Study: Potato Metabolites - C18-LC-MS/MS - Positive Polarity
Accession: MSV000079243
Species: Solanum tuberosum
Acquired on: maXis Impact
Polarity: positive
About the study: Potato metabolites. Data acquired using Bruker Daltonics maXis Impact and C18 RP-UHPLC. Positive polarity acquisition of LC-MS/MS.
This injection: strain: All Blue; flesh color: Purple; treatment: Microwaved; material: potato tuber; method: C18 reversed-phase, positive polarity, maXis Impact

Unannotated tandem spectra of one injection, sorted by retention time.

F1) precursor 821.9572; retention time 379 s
229.118[1000] 821.950[507] 120.080[505] 185.164[447] 276.132[413] 375.189[392] 522.251[384] 584.343[376] 213.160[313] 357.174[293] 405.176[287] 763.409[283] 241.083[277] 358.167[267] 86.098[254] 635.353[254] 183.113[250] 101.073[234]

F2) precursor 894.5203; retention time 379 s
894.520[1000] 245.127[79] 213.158[63] 509.277[61] 185.165[53] 120.080[47] 273.113[40] 246.127[38] 314.207[38] 129.100[37] 217.132[37] 86.098[36] 344.199[35] 265.155[34] 166.088[33] 115.090[32] 759.905[32] 218.138[32]

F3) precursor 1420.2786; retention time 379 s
1420.272[1000] 116.071[215] 120.077[175] 1381.905[164] 1328.818[161] 1405.892[159] 1311.998[155] 86.098[151] 1382.255[151] 1414.331[151] 245.126[138] 1370.020[138] 1326.935[127] 1382.554[125] 1406.279[123] 147.045[121] 539.679[118] 1415.386[118]

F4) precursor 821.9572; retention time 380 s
120.080[1000] 229.118[893] 276.134[798] 455.253[583] 357.177[565] 584.335[541] 185.164[531] 258.109[497] 326.170[454] 821.956[397] 183.112[370] 230.115[362] 358.164[328] 129.102[327] 522.255[301] 213.159[284] 375.188[275] 247.127[272]

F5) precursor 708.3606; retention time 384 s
244.092[1000] 326.169[932] 229.118[771] 228.135[614] 358.134[571] 120.081[519] 246.145[474] 276.133[444] 216.099[368] 425.240[350] 683.302[350] 183.115[331] 426.236[325] 212.102[293] 356.192[266] 257.125[264] 357.176[247] 226.081[243]

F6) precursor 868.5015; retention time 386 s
868.504[1000] 116.073[130] 186.128[89] 510.279[80] 800.567[72] 468.158[67] 685.502[67] 790.165[66] 233.161[65] 229.216[64] 164.064[62] 415.320[59] 249.125[58] 169.102[57] 271.172[57] 493.057[57] 865.452[56] 102.053[55]

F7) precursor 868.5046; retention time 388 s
868.502[1000] 120.083[83] 864.787[74] 866.520[74] 638.866[72] 116.072[68] 532.865[67] 716.645[62] 245.137[60] 406.066[57] 752.130[57] 317.069[56] 800.983[55] 171.111[54] 244.101[54] 255.953[54] 423.285[54] 453.141[54]

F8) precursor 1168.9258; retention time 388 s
900.509[1000] 673.382[879] 228.135[713] 542.262[564] 260.194[518] 999.579[504] 772.456[453] 674.383[430] 1113.689[373] 1009.493[371] 1000.592[365] 211.107[352] 487.318[338] 902.520[314] 1168.923[311] 1112.670[297] 556.278[295] 901.517[281]

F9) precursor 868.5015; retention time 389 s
868.503[1000] 226.111[116] 95.091[106] 169.096[92] 97.053[91] 683.400[89] 270.020[86] 169.127[85] 136.070[82] 245.118[79] 197.128[78] 495.248[78] 819.160[76] 825.015[76] 347.974[75] 175.111[73] 199.137[73] 424.218[73]

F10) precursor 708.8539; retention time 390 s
229.118[1000] 216.096[873] 326.173[804] 120.079[735] 244.089[589] 505.229[525] 276.136[398] 240.094[395] 358.134[390] 247.129[337] 357.178[337] 118.085[318] 201.122[292] 183.151[286] 359.170[268] 258.111[265] 226.082[252] 233.163[249]

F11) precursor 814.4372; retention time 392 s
246.144[1000] 229.119[900] 120.081[821] 228.134[794] 276.133[791] 570.290[629] 183.112[574] 244.092[563] 357.178[496] 185.165[492] 240.097[476] 326.172[469] 404.192[465] 356.189[366] 129.064[362] 257.124[362] 685.376[339] 448.226[330]

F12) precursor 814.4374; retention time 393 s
228.133[1000] 229.118[918] 246.145[879] 240.097[604] 276.134[558] 570.287[542] 326.171[523] 356.191[496] 120.080[495] 244.093[463] 357.178[456] 257.124[391] 213.159[366] 358.135[344] 185.165[333] 374.203[327] 425.240[295] 327.201[283]

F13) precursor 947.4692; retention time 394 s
163.061[1000] 325.114[656] 145.048[564] 281.247[385] 263.242[301] 127.043[238] 245.227[213] 407.284[210] 317.069[200] 282.258[195] 461.317[190] 852.381[190] 97.029[182] 145.080[180] 289.087[175] 84.046[172] 120.082[165] 253.104[165]

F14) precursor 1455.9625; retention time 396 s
1455.949[1000] 116.071[469] 229.152[344] 129.106[273] 1417.925[230] 1417.273[226] 1417.598[218] 1412.606[208] 1450.309[196] 1418.913[193] 1375.911[189] 1412.275[179] 1415.049[179] 1412.047[165] 1414.592[165] 1365.598[161] 187.146[155] 1374.260[155]

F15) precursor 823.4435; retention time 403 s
120.080[1000] 229.116[998] 276.136[783] 357.174[637] 185.165[610] 570.289[486] 405.176[466] 244.091[421] 358.167[417] 326.168[413] 358.139[376] 258.109[351] 183.114[333] 165.102[315] 375.187[313] 425.243[272] 497.764[262] 456.248[250]

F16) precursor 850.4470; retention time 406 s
185.126[1000] 276.136[970] 120.081[917] 229.118[840] 230.112[787] 247.129[687] 357.180[609] 183.115[533] 215.140[521] 624.282[509] 484.241[461] 641.325[438] 241.086[426] 390.215[402] 326.170[391] 580.742[385] 118.131[379] 510.258[379]

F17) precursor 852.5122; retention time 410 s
852.509[1000] 116.067[154] 136.072[112] 157.100[89] 86.097[78] 143.133[73] 272.169[73] 117.070[72] 130.073[72] 843.738[69] 291.142[61] 330.203[61] 793.326[61] 710.834[60] 734.992[59] 791.848[59] 495.180[58] 165.107[57]

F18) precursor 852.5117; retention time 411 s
852.506[1000] 556.337[137] 136.074[125] 284.138[119] 84.081[102] 217.133[102] 127.091[101] 116.071[99] 98.067[88] 830.128[88] 835.218[86] 120.079[85] 143.120[78] 833.753[76] 370.147[72] 342.156[70] 611.366[68] 219.033[66]

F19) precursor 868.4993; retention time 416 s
868.501[1000] 129.057[149] 865.734[127] 341.164[125] 129.105[122] 649.210[120] 147.075[116] 784.424[114] 137.082[111] 683.893[109] 159.067[107] 803.421[107] 252.115[105] 424.230[105] 116.073[100] 145.056[100] 691.239[100] 813.938[100]

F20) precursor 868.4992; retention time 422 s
868.505[1000] 153.113[171] 121.097[155] 171.148[155] 644.018[153] 175.066[146] 204.058[139] 623.053[137] 249.097[126] 507.538[124] 187.141[117] 314.049[115] 261.039[112] 192.096[110] 271.206[110] 163.061[108] 314.172[108] 625.289[108]

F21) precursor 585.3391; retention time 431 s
216.122[1000] 123.115[506] 371.210[474] 585.340[449] 202.106[296] 159.064[215] 324.219[186] 235.105[146] 156.953[140] 217.128[130] 392.049[130] 538.349[130] 372.216[128] 315.018[126] 282.127[117] 328.907[115] 326.222[109] 558.020[107]

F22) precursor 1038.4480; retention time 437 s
177.102[1000] 116.069[381] 229.156[275] 120.082[212] 205.099[212] 288.128[171] 306.138[167] 307.158[165] 159.095[151] 86.094[141] 187.143[136] 425.146[136] 970.170[134] 218.089[130] 234.137[130] 306.174[128] 261.126[125] 169.099[123]

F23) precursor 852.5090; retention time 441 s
852.509[1000] 116.083[154] 136.078[119] 203.054[104] 576.949[96] 785.600[96] 241.088[88] 499.792[88] 233.081[87] 155.088[85] 257.090[85] 375.673[85] 482.510[85] 493.054[85] 522.933[85] 845.518[85] 203.091[83] 252.956[83]

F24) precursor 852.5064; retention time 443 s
852.512[1000] 217.133[152] 120.078[150] 586.931[132] 793.124[117] 178.063[109] 203.051[105] 167.044[101] 840.132[101] 846.785[101] 538.885[97] 147.046[95] 255.982[93] 725.353[93] 126.100[89] 266.133[89] 136.069[87] 317.079[87]

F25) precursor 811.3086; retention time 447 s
425.136[1000] 426.139[294] 427.137[146] 409.161[123]

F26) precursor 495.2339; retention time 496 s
495.234[1000] 115.042[127] 112.991[110] 317.062[102] 131.003[94] 302.892[90] 136.928[88] 375.190[88] 84.043[87] 189.014[87] 129.100[85] 244.987[83] 184.077[81] 291.034[79] 163.039[73] 433.242[73] 204.018[71] 309.184[71]

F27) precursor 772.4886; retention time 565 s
772.492[1000] 362.165[223] 516.031[182] 554.093[145] 650.624[145] 151.110[142] 556.328[142] 134.992[132] 210.107[126] 527.220[126] 732.358[126] 767.740[126] 129.055[119] 147.046[119] 468.897[119] 649.017[119] 651.146[119] 448.846[113]

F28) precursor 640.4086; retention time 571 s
640.404[1000] 636.591[266] 405.877[243] 169.114[224] 142.945[201] 261.010[201] 238.907[192] 155.062[187] 331.222[182] 502.489[182] 168.977[178] 266.000[178] 638.629[168] 156.985[164] 356.917[164] 487.208[164] 152.057[159] 164.939[159]

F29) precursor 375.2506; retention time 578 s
375.252[1000] 257.929[75] 293.243[70] 289.168[68] 289.142[67] 334.196[65] 284.879[64] 163.037[62] 202.191[61] 204.902[61] 232.139[61] 285.961[61] 214.927[59] 318.171[59] 293.958[58] 300.023[58] 173.010[56] 249.108[52]

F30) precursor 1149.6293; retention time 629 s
552.498[1000] 553.504[312] 162.076[162] 261.037[158] 1149.638[156] 598.135[142] 554.508[81] 534.486[52] 298.273[42]

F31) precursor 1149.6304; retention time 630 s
552.499[1000] 553.501[333] 261.035[248] 1149.626[214] 162.076[199] 598.133[176] 554.510[173] 298.271[105] 534.501[95] 599.137[77] 144.062[68] 126.055[66] 523.124[56] 555.540[52] 192.049[51] 204.081[50] 357.083[50] 818.659[50]

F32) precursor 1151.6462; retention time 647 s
554.516[1000] 555.516[480] 162.081[301] 261.036[281] 1151.643[228] 598.140[206] 599.149[162] 556.521[153] 536.507[122] 552.493[102] 171.004[97] 144.066[89] 557.522[88] 300.295[84] 301.292[82] 162.114[77] 665.622[75] 820.765[75]

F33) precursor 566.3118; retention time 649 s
262.252[1000] 263.254[310] 261.033[269] 516.475[252] 517.477[246] 126.058[173] 282.280[168] 310.316[168] 162.078[161] 498.463[139] 245.228[132] 278.255[107] 193.193[106] 163.076[104] 261.081[104] 95.081[91] 518.497[91] 122.115[88]

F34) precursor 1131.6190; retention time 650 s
534.488[1000] 516.478[366] 261.036[321] 1131.620[284] 598.137[278] 535.490[262] 162.074[202] 262.252[187] 517.479[161] 952.538[100] 518.476[94] 338.104[90] 536.491[79] 599.138[73] 776.507[69] 953.548[60] 245.225[53] 263.259[51]

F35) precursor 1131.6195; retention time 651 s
534.487[1000] 516.478[461] 598.140[292] 535.492[285] 262.252[282] 1131.619[259] 261.036[254] 162.076[171] 952.526[144] 517.482[120] 518.481[81] 599.142[71] 953.539[66] 163.078[63] 263.254[61] 536.489[58] 437.059[58] 296.256[52]

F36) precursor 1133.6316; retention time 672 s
536.499[1000] 537.505[474] 518.493[461] 1133.639[438] 264.266[406] 598.137[358] 261.037[306] 520.511[168] 162.076[165] 519.492[143] 145.049[130] 97.053[120] 521.497[120] 119.953[113] 247.240[113] 144.059[110] 537.685[110] 599.133[110]

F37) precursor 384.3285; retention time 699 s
384.327[1000] 130.055[190] 101.077[180] 109.101[170] 382.330[167] 363.237[129] 269.113[124] 165.120[117] 134.049[114] 217.960[112] 122.069[107] 133.100[104] 132.045[102] 250.974[99] 189.140[94] 186.138[91] 212.967[91] 235.200[91]

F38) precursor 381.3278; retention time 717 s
115.012[1000] 113.029[982] 115.971[929] 129.050[804] 343.780[786] 243.034[679] 129.023[643] 273.064[643] 132.049[625] 145.044[625] 249.094[625] 351.890[625] 95.085[607] 119.953[607] 344.326[607] 127.095[589] 203.905[589] 202.159[554]

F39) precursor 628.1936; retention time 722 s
355.070[1000] 223.063[628] 285.009[419] 299.062[392] 356.072[360] 225.044[338] 281.050[335] 300.063[286] 266.999[239] 357.065[232] 371.101[194] 282.050[166] 268.996[151] 359.028[142] 149.046[140] 360.030[137] 341.017[110] 221.090[109]

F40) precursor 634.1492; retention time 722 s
634.153[1000] 224.071[223] 282.053[183] 281.046[174] 225.059[172] 359.068[158] 117.092[153] 303.029[153] 223.055[147] 358.066[144] 361.046[142] 493.385[136] 356.070[131] 226.066[128] 301.067[125] 355.063[125] 320.918[123] 227.026[120]
